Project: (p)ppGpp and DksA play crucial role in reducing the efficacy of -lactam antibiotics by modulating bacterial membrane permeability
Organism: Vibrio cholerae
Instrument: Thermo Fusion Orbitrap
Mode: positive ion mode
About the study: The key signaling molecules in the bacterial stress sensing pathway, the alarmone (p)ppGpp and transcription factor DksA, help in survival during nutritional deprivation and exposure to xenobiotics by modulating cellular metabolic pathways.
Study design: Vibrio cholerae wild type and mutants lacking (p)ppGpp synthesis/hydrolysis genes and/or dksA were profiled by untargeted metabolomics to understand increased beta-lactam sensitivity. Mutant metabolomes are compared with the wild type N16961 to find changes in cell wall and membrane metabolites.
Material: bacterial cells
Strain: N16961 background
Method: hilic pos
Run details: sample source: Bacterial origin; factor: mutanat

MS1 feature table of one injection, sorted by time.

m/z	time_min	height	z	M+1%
283.067	3.49	9.7e3	-	-
137.139	3.49	9.5e3	-	-
307.111	3.49	9.2e3	-	-
320.182	3.49	8.6e3	-	-
367.056	3.49	7.8e3	-	-
903.162	3.49	7.5e3	-	-
136.953	3.49	7.4e3	-	-
203.086	3.49	7.0e3	-	-
292.067	3.49	5.8e3	-	-
572.125	3.49	5.2e3	-	-
237.062	3.49	4.7e3	-	-
142.035	3.49	4.7e3	-	-
597.107	3.52	4.9e4	1	20
309.048	3.52	4.1e4	1	20
329.026	3.52	2.7e4	-	-
407.131	3.52	2.3e4	-	-
137.027	3.52	1.6e4	-	-
606.280	3.52	1.4e4	-	-
121.040	3.52	1.3e4	-	-
137.061	3.52	9.8e3	-	-
843.206	3.52	9.5e3	1	50
977.095	3.52	9.4e3	-	-
346.003	3.52	8.2e3	-	-
269.036	3.52	7.4e3	-	-
282.083	3.52	6.9e3	-	-
293.028	3.52	5.6e3	-	-
409.272	3.52	4.8e3	-	-
649.057	3.55	7.6e4	1	25
323.039	3.55	4.2e4	1	15
313.125	3.55	2.6e4	-	-
651.037	3.55	2.2e4	1	27
119.035	3.55	1.5e4	-	-
991.071	3.55	1.3e4	-	-
304.044	3.55	1.1e4	-	-
635.063	3.55	1.1e4	-	-
136.952	3.55	1.1e4	-	-
652.058	3.55	9.4e3	-	-
404.143	3.55	8.2e3	-	-
137.029	3.55	6.6e3	-	-
269.032	3.55	5.9e3	-	-
441.326	3.55	5.9e3	-	-
262.034	3.55	5.8e3	-	-
306.976	3.55	5.7e3	-	-
744.972	3.55	4.9e3	-	-
270.085	3.58	6.6e4	1	7
535.153	3.58	3.4e4	1	18
553.164	3.58	3.2e4	-	-
266.088	3.58	3.2e4	-	-
591.120	3.58	2.5e4	-	-
110.035	3.58	1.6e4	-	-
224.078	3.58	1.5e4	-	-
253.057	3.58	6.7e3	-	-
279.084	3.58	6.5e3	-	-
839.289	3.58	5.2e3	-	-
994.071	3.58	5.1e3	1	78
268.070	3.58	4.8e3	-	-
310.045	3.61	4.7e4	-	-
325.126	3.61	3.4e4	-	-
137.066	3.61	2.0e4	-	-
534.169	3.61	1.6e4	1	29
328.138	3.61	1.5e4	-	-
865.187	3.61	1.2e4	1	38
381.980	3.61	1.2e4	-	-
259.165	3.61	1.1e4	-	-
975.097	3.61	9.1e3	1	41
297.121	3.61	8.1e3	-	-
317.218	3.61	6.5e3	-	-
405.127	3.61	5.5e3	-	-
558.325	3.61	4.8e3	-	-
345.000	3.64	7.2e4	-	-
308.041	3.64	6.9e4	-	-
292.073	3.64	4.6e4	-	-
293.153	3.64	3.6e4	1	15
187.144	3.64	2.2e4	-	-
390.162	3.64	1.6e4	-	-
590.136	3.64	1.5e4	-	-
615.078	3.64	1.2e4	-	-
561.156	3.64	8.7e3	-	-
255.072	3.64	7.3e3	-	-
552.180	3.64	5.8e3	-	-
342.177	3.64	5.3e3	-	-
314.129	3.64	4.8e3	-	-
231.170	3.67	1.6e4	-	-
242.139	3.67	1.1e4	-	-
246.145	3.67	8.3e3	-	-
676.076	3.67	7.1e3	-	-
310.039	3.67	6.8e3	-	-
233.150	3.70	7.6e4	1	10
474.268	3.70	2.1e4	-	-
238.191	3.70	1.8e4	-	-
460.269	3.70	1.6e4	-	-
536.185	3.70	1.6e4	-	-
346.998	3.70	1.1e4	-	-
902.167	3.70	6.9e3	-	-
501.230	3.70	6.6e3	-	-
634.087	3.70	6.5e3	-	-
389.240	3.70	5.3e3	-	-
604.151	3.70	4.8e3	-	-
343.172	3.70	4.8e3	-	-
800.107	3.73	3.0e4	1	30
